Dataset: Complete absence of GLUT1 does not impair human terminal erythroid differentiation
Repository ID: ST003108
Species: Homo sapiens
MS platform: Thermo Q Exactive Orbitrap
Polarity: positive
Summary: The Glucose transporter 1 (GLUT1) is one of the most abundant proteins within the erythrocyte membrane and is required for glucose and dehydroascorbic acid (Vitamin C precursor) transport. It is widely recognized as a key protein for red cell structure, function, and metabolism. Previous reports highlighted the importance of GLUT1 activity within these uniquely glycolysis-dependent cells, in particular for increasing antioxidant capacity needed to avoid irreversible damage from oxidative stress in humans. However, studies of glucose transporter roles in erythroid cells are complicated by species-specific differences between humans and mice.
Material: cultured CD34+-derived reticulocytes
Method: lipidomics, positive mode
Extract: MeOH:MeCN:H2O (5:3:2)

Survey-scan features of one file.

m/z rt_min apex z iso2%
448.2542 4.11 2.8e4 - -
376.1869 4.11 2.6e4 - -
173.1173 4.11 2.5e4 - -
321.2062 4.11 2.4e4 - -
188.1282 4.11 2.1e4 - -
213.1122 4.13 4.7e4 - -
235.1694 4.13 4.5e4 - -
413.2320 4.13 4.2e4 - -
342.1784 4.13 2.9e4 - -
287.1489 4.13 2.3e4 - -
295.1540 4.16 3.2e4 - -
574.3166 4.18 8.8e4 - -
170.1652 4.18 4.9e4 - -
526.4309 4.18 3.4e4 - -
272.1494 4.18 2.9e4 - -
241.2220 4.18 2.9e4 - -
193.0861 4.18 2.8e4 - -
212.1646 4.18 2.4e4 - -
149.1325 4.18 2.2e4 - -
205.0860 4.20 9.6e4 - -
299.1643 4.20 9.2e4 - -
430.2591 4.20 6.6e4 - -
205.0038 4.20 4.9e4 - -
253.1435 4.20 4.5e4 - -
227.0833 4.20 4.1e4 - -
181.1700 4.20 4.1e4 - -
248.0348 4.20 3.7e4 - -
281.2476 4.20 3.5e4 - -
391.3052 4.20 3.1e4 - -
180.1384 4.20 3.0e4 - -
241.1798 4.20 3.0e4 - -
808.5854 4.20 2.5e4 - -
277.2163 4.20 2.4e4 - -
153.0547 4.20 2.3e4 - -
211.1329 4.22 7.1e4 - -
218.0100 4.22 4.8e4 - -
255.1592 4.22 4.6e4 - -
181.0860 4.22 4.3e4 - -
285.1697 4.22 4.0e4 - -
702.3998 4.22 4.0e4 - -
